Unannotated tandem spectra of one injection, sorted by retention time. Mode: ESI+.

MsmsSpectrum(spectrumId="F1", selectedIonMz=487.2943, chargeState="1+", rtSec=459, ms2=[(123.1490, 4), (133.0478, 100), (134.0287, 64), (135.0845, 14), (139.0826, 5), (140.0153, 3), (147.0426, 10), (148.0421, 8), (151.0403, 4), (153.0458, 5), (154.1236, 4), (169.0449, 14), (170.0852, 9), (171.0863, 5), (187.1443, 5), (188.0495, 4), (243.1531, 4), (244.2182, 5), (280.1229, 4), (281.1863, 4), (286.1004, 4), (287.1241, 6), (304.2317, 5), (305.1304, 4), (333.2794, 7), (334.2156, 11), (335.1615, 19), (336.1783, 8), (337.1658, 7), (351.1726, 12), (352.1894, 26), (353.1838, 33), (468.3913, 13), (469.3535, 28)])

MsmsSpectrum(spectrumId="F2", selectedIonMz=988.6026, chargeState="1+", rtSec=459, ms2=[(116.9383, 90), (138.1361, 77), (156.0153, 100), (177.1741, 99), (252.0618, 79), (286.0735, 88), (306.0211, 82), (378.1085, 81), (596.6589, 77), (685.7711, 77), (713.6599, 96), (715.5843, 87), (842.2462, 76)])

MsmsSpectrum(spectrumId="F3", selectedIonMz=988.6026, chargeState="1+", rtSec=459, ms2=[(503.3591, 5), (504.3641, 6), (694.9300, 4), (715.5834, 3), (745.9953, 4), (746.6130, 10), (752.3530, 5), (754.5367, 3), (786.7274, 4), (843.5171, 3), (850.6688, 4), (876.5137, 5), (898.4453, 5), (899.5956, 5), (900.7847, 4), (903.4332, 4), (904.6507, 8), (919.6417, 7), (920.7314, 9), (930.8020, 4), (932.0377, 5), (942.6975, 3), (945.8939, 4), (952.7346, 10), (953.7135, 9), (956.6151, 6), (960.7163, 7), (961.8289, 4), (970.6356, 100), (971.6322, 30)])

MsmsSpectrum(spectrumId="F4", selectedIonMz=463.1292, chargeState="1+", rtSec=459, ms2=[(337.3268, 3), (361.3175, 5), (375.3225, 6), (379.2367, 5), (393.3374, 7), (395.3756, 5), (403.4326, 4), (407.1917, 10), (409.4101, 4), (417.4044, 4), (419.3449, 3), (421.0435, 5), (427.4347, 13), (431.4338, 4), (435.3270, 7), (444.3376, 11), (445.3480, 100), (446.3621, 9)])

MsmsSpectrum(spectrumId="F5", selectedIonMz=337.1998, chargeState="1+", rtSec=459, ms2=[(99.1320, 5), (111.1330, 5), (133.0376, 100), (149.0433, 57), (153.1402, 11), (171.0609, 52), (189.0278, 93), (217.1163, 4), (301.3108, 4), (319.1431, 21)])

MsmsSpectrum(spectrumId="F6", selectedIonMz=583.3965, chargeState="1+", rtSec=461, ms2=[(357.2348, 6), (363.2407, 4), (375.1918, 7), (391.2557, 5), (413.3880, 4), (429.3239, 5), (431.3119, 4), (441.2464, 9), (443.3314, 4), (447.2472, 14), (459.2548, 19), (479.2722, 5), (481.3847, 4), (497.3579, 35), (499.3478, 4), (513.4653, 5), (514.6238, 13), (515.3729, 100), (523.2542, 20), (524.2814, 6), (527.3222, 4), (547.4281, 9), (564.6401, 10), (565.4290, 56)])

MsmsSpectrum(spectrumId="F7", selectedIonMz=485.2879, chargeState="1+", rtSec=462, ms2=[(133.0473, 100), (139.0090, 4), (146.9978, 12), (151.0107, 5), (153.0114, 4), (169.0049, 18), (187.0187, 8), (243.0836, 4), (279.1164, 5), (285.1160, 4), (303.1417, 4), (315.1109, 4), (333.1282, 20), (335.1486, 10), (351.1266, 49), (467.2267, 7)])

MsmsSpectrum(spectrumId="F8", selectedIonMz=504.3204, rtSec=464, ms2=[(216.9855, 3), (356.2449, 4), (430.1619, 100), (430.7621, 8), (445.4469, 4), (454.4093, 11), (472.3394, 5), (486.5443, 39), (487.3179, 23)])

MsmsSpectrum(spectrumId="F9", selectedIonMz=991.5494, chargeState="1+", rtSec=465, ms2=[(118.0971, 4), (121.9825, 4), (138.1248, 4), (159.0033, 4), (191.8415, 4), (295.0140, 5), (344.7670, 5), (351.1567, 10), (410.8366, 5), (507.2695, 100), (708.5150, 5), (736.3952, 4), (763.4622, 5), (773.4210, 5)])

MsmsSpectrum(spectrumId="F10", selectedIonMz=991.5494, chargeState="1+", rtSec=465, ms2=[(507.3106, 100), (843.6268, 4), (955.6594, 3), (972.9136, 4), (973.8092, 10)])

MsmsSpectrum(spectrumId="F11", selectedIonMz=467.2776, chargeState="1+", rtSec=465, ms2=[(133.0433, 100), (147.0324, 8), (213.0641, 8), (231.0891, 4), (279.1329, 5), (281.2005, 3), (285.1726, 4), (303.2032, 5), (319.1617, 16), (333.1252, 19), (449.3198, 20)])

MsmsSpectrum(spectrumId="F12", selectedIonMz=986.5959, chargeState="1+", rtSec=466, ms2=[(337.3566, 24), (371.0390, 7), (410.2629, 11), (425.2184, 34), (427.3865, 7), (477.4457, 23), (485.4604, 45), (502.2490, 65), (525.2485, 36), (534.4550, 7), (537.5674, 8), (618.5618, 16), (644.3065, 11), (672.3914, 25), (682.9547, 10), (684.7691, 10), (690.6159, 10), (699.4003, 11), (701.6688, 14), (732.6363, 14), (781.8901, 8), (808.4890, 11), (812.7532, 17), (836.4913, 13), (870.8439, 34), (909.7283, 20), (917.2704, 18), (924.5135, 21), (929.6254, 33), (931.3662, 15), (943.7935, 31), (950.0699, 9), (951.5487, 10), (967.5475, 20), (968.7224, 100), (969.7305, 58)])

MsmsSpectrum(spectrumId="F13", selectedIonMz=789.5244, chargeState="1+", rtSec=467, ms2=[(100.1116, 100), (156.1016, 4), (213.1958, 5), (241.1907, 8), (247.1799, 13), (275.1749, 30), (368.2900, 23), (371.2323, 5), (402.2743, 49), (515.3578, 4)])

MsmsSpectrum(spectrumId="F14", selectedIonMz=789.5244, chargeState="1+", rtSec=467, ms2=[(275.1199, 6), (368.3006, 31), (402.2938, 100), (515.3951, 33), (549.3963, 22), (642.5435, 8), (676.5951, 8), (761.5706, 8), (771.5342, 15)])

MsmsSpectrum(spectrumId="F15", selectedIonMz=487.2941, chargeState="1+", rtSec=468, ms2=[(105.1164, 3), (133.0215, 100), (134.0149, 57), (135.0395, 14), (138.9810, 6), (147.0869, 11), (148.1176, 9), (151.0787, 5), (153.0915, 5), (166.1466, 3), (169.0810, 12), (170.0425, 10), (171.0819, 5), (187.0799, 5), (188.0524, 3), (280.2336, 3), (281.1336, 3), (286.2101, 4), (287.1719, 4), (304.2732, 4), (317.2073, 4), (333.0673, 5), (334.1510, 10), (335.2213, 17), (336.2389, 9), (337.1561, 10), (351.1839, 7), (352.1728, 25), (353.1590, 31), (357.2601, 6), (468.3536, 6), (469.3142, 24), (470.2569, 9)])

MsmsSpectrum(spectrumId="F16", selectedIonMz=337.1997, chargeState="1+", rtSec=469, ms2=[(111.1067, 4), (133.0137, 87), (149.0039, 54), (153.0599, 14), (171.0521, 50), (189.0374, 100), (217.0435, 3), (301.2319, 6), (319.1804, 19)])

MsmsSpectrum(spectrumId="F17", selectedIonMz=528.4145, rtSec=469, ms2=[(138.9844, 6), (140.0171, 3), (149.1613, 5), (150.1878, 4), (151.1630, 4), (152.0518, 3), (167.1703, 4), (168.1311, 5), (195.0558, 68), (196.0795, 55), (197.0730, 22), (254.1908, 3), (281.1126, 71), (282.1354, 100), (283.1075, 61), (358.2305, 7), (359.2067, 19), (360.2126, 14), (479.4521, 4), (480.3820, 10), (484.4278, 5), (510.4247, 13)])

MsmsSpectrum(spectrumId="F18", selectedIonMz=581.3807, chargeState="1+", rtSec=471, ms2=[(217.0607, 5), (251.0887, 7), (373.1897, 4), (377.2510, 5), (389.2491, 7), (411.2594, 4), (423.3636, 3), (427.3719, 4), (431.2981, 3), (441.3184, 22), (445.2570, 11), (457.3316, 12), (479.3833, 7), (495.3763, 13), (497.3984, 4), (509.4508, 5), (511.1835, 3), (512.5215, 5), (513.3712, 100), (525.2968, 9), (545.4304, 5), (562.5936, 7), (563.4336, 36)])

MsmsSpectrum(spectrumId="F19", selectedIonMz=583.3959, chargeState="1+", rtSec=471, ms2=[(291.0801, 6), (307.1449, 15), (357.1176, 6), (361.1777, 3), (363.1884, 14), (375.2038, 9), (391.2498, 4), (413.2574, 4), (429.2562, 4), (431.2874, 10), (441.2816, 8), (443.3267, 6), (447.2898, 8), (459.2738, 20), (479.3044, 4), (481.3157, 5), (497.3401, 23), (499.3581, 4), (513.3847, 5), (514.5005, 14), (515.3188, 100), (523.2320, 17), (524.2426, 5), (527.3179, 4), (547.3630, 9), (564.4980, 10), (565.3846, 54)])

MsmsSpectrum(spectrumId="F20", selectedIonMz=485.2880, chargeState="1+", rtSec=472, ms2=[(123.0560, 3), (133.0372, 100), (138.9637, 5), (146.9727, 12), (151.0008, 4), (153.0076, 4), (169.0441, 18), (186.9826, 8), (243.1610, 4), (279.0502, 5), (285.0954, 4), (303.1756, 6), (315.0918, 4), (333.1294, 22), (335.1228, 13), (351.0955, 50), (467.2758, 8)])

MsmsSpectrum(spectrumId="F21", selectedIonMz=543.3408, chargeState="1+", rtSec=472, ms2=[(105.1159, 4), (109.8947, 4), (133.1009, 7), (137.1016, 4), (145.9096, 4), (192.1716, 3), (196.7699, 4), (223.0980, 6), (233.9876, 4), (250.7178, 4), (290.2692, 7), (296.8480, 4), (301.8332, 4), (303.1435, 3), (324.2837, 3), (364.9532, 4), (451.8492, 4), (486.3407, 100), (487.3434, 59), (534.7269, 4)])

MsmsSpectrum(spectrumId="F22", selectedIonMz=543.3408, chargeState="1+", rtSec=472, ms2=[(290.1861, 4), (407.2317, 3), (441.2907, 4), (468.3385, 6), (475.2124, 5), (485.3748, 5), (486.3377, 100), (487.3289, 41), (507.5746, 5), (524.3572, 8), (525.4090, 47)])

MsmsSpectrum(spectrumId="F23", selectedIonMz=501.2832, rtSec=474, ms2=[(353.1864, 10), (365.1633, 3), (375.2416, 3), (377.2189, 8), (399.2549, 3), (409.3751, 4), (413.2741, 5), (415.3687, 5), (427.3006, 6), (431.2925, 5), (433.3081, 15), (441.3087, 4), (443.3209, 4), (445.2638, 15), (455.4032, 4), (465.3241, 14), (469.3602, 4), (483.3082, 100), (484.2590, 7)])

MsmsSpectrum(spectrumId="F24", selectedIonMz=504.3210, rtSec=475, ms2=[(290.2797, 7), (380.3012, 3), (402.3261, 3), (418.4595, 3), (420.3797, 3), (434.1922, 3), (436.3057, 7), (440.5344, 3), (444.4172, 4), (445.2714, 11), (448.3629, 10), (451.2706, 4), (458.3349, 6), (462.2364, 5), (468.4571, 12), (469.4010, 13), (472.3930, 6), (476.1342, 5), (486.3057, 100), (487.3194, 53), (488.2026, 4), (495.1013, 3)])

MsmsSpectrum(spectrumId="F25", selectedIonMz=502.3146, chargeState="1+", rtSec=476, ms2=[(445.4514, 4), (447.3682, 5), (467.4163, 5), (485.2919, 54), (486.2839, 100)])

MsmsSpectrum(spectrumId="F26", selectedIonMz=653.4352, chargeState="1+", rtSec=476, ms2=[(199.1157, 5), (379.2793, 3), (397.2081, 32), (407.2469, 3), (415.3178, 4), (427.3290, 3), (479.3110, 4), (506.2989, 19), (509.3418, 3), (511.3206, 3), (517.3420, 4), (527.4095, 3), (539.3760, 5), (540.4257, 4), (551.5419, 5), (565.3754, 7), (567.4982, 7), (569.3964, 5), (577.4568, 7), (584.4352, 3), (585.3661, 33), (593.4259, 4), (595.3372, 88), (597.3080, 15), (599.3207, 3), (617.3327, 17), (618.5188, 3), (621.6855, 4), (625.5086, 9), (634.6755, 20), (635.4352, 100), (636.4496, 7)])

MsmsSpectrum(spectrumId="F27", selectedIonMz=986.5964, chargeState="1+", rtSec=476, ms2=[(132.1023, 100), (171.9951, 49), (209.7933, 61), (218.9698, 57), (219.1395, 48), (260.0844, 57), (266.2117, 54), (326.9231, 51), (331.8908, 52), (375.8494, 58), (544.2678, 68), (644.2352, 61), (657.8759, 53), (729.2798, 62), (756.3674, 56), (852.3087, 56), (888.6833, 53), (975.6527, 57)])

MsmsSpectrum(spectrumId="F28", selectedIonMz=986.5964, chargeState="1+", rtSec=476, ms2=[(474.4133, 3), (687.0419, 3), (850.3915, 5), (897.2881, 4), (899.9132, 4), (917.6493, 7), (918.6530, 11), (928.7593, 5), (929.6780, 3), (932.7056, 4), (940.6617, 4), (942.8939, 4), (950.8250, 12), (951.7546, 12), (954.5375, 8), (955.6422, 3), (968.6058, 100), (969.7020, 36)])

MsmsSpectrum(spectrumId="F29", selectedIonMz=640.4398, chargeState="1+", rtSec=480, ms2=[(181.0277, 5), (199.0436, 28), (341.1580, 4), (379.1831, 8), (397.2372, 88), (415.2418, 5), (539.2396, 7), (577.3401, 14), (584.3114, 6), (595.3111, 100), (622.4058, 10)])

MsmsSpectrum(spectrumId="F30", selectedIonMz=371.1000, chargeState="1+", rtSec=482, ms2=[(147.0799, 3), (149.0443, 6), (266.9981, 100), (268.9770, 4), (281.0500, 13), (285.0085, 79), (299.0618, 4), (315.1577, 5), (339.0374, 5), (355.0688, 92)])

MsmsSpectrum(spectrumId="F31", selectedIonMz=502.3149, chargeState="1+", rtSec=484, ms2=[(257.1779, 6), (290.2898, 7), (377.2796, 12), (378.2572, 31), (399.3121, 5), (417.3308, 3), (432.2354, 12), (433.3004, 4), (434.2395, 19), (442.1935, 9), (446.4036, 4), (466.3102, 7), (467.3278, 5), (484.3757, 69), (485.2946, 100)])

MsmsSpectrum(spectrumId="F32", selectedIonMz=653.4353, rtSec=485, ms2=[(199.2120, 5), (241.1222, 3), (397.3103, 10), (407.4185, 7), (415.3004, 5), (461.1620, 3), (492.4006, 3), (499.3800, 5), (506.3032, 29), (511.4067, 4), (521.4643, 3), (525.3741, 5), (527.5284, 5), (529.2507, 6), (539.3259, 4), (555.3759, 4), (565.3438, 4), (567.4076, 19), (569.4478, 4), (577.5110, 6), (585.3236, 38), (586.1857, 3), (593.9995, 7), (595.4697, 54), (597.3673, 8), (617.5435, 13), (618.5066, 4), (621.4689, 3), (625.4668, 17), (635.4014, 100), (636.4039, 14)])

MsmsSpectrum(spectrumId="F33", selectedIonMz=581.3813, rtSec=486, ms2=[(337.0229, 14), (373.2003, 3), (389.1949, 10), (393.0854, 31), (457.2580, 5), (469.1168, 13), (513.3214, 4), (525.1793, 100), (526.1827, 9)])

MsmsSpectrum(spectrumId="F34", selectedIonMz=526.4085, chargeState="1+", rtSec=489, ms2=[(139.0042, 3), (149.1185, 4), (151.1410, 4), (167.0386, 8), (195.0365, 59), (256.2475, 5), (281.0899, 100), (290.2845, 5), (358.1963, 15), (469.1396, 16), (470.1075, 90), (471.0916, 7), (478.4257, 8), (482.4427, 5), (508.4189, 27), (509.3750, 35)])

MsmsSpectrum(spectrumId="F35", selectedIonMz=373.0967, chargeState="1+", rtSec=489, ms2=[(215.1824, 3), (217.0833, 7), (219.1047, 3), (235.0959, 28), (266.9978, 22), (267.9984, 8), (268.9953, 77), (283.0480, 6), (285.0082, 16), (286.0114, 8), (287.0057, 62), (289.1447, 5), (317.1382, 7), (341.0359, 4), (355.1884, 25), (357.0666, 100), (373.0949, 4)])

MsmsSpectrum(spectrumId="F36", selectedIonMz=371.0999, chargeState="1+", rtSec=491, ms2=[(149.0443, 6), (247.0973, 3), (266.9980, 100), (281.0500, 12), (285.0085, 77), (299.0616, 5), (339.0355, 4), (355.0688, 88)])

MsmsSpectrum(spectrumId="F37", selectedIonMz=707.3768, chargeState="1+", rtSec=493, ms2=[(463.4484, 4), (499.2526, 5), (513.2740, 4), (555.2906, 8), (567.2387, 11), (571.2266, 17), (581.2463, 9), (583.2336, 13), (594.4404, 9), (605.2792, 22), (619.3184, 18), (621.3301, 6), (623.3228, 8), (637.2994, 7), (639.2421, 100), (640.0689, 3), (649.4554, 4), (651.2783, 23), (671.4037, 5), (688.6456, 13), (689.4511, 52)])

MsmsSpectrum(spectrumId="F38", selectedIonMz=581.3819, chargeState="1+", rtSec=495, ms2=[(133.1008, 4), (147.1165, 8), (235.0959, 5), (239.0462, 9), (287.1266, 4), (289.1426, 8), (291.1581, 9), (295.1091, 4), (305.1369, 3), (307.1532, 11), (309.1322, 7), (337.0226, 42), (355.1897, 6), (371.1843, 6), (373.1996, 6), (389.1943, 14), (393.0852, 58), (427.2473, 3), (439.2467, 5), (457.2573, 4), (469.1168, 25), (495.3099, 3), (513.3205, 6), (525.1791, 100), (581.3762, 3)])

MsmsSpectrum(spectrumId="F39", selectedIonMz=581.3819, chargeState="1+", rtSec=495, ms2=[(441.2875, 5), (445.2785, 3), (457.2372, 6), (495.3765, 6), (513.3685, 38), (525.1973, 100), (526.2183, 6), (545.4142, 3), (562.6676, 5), (563.4036, 19)])

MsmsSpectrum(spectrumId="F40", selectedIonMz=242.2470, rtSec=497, ms2=[(126.1709, 7), (140.8157, 4), (158.1816, 5), (178.1581, 4), (186.1464, 6), (189.2155, 7), (196.1221, 15), (197.1086, 9), (198.1384, 3), (200.2315, 29), (201.1373, 14), (206.1364, 20), (207.1503, 21), (209.9875, 6), (214.0973, 23), (224.0581, 100), (237.1068, 7), (239.1529, 9)])

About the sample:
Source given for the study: soil microbial community
Acquired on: LTQ Orbitrap Velos Pro
Study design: Arid grassland soil was dried at 45 C for 7 days to simulate summer drought, then wet to 19% water content. The soil lipidome was profiled over the first 180 min after wet-up, compared with the dry soil at 0 min.
Run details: material: arid grassland soil; method: LC-MS/MS positive mode, reversed-phase lipidomics; time: 0 min after wet-up; treatment: dry soil, no rewetting
Data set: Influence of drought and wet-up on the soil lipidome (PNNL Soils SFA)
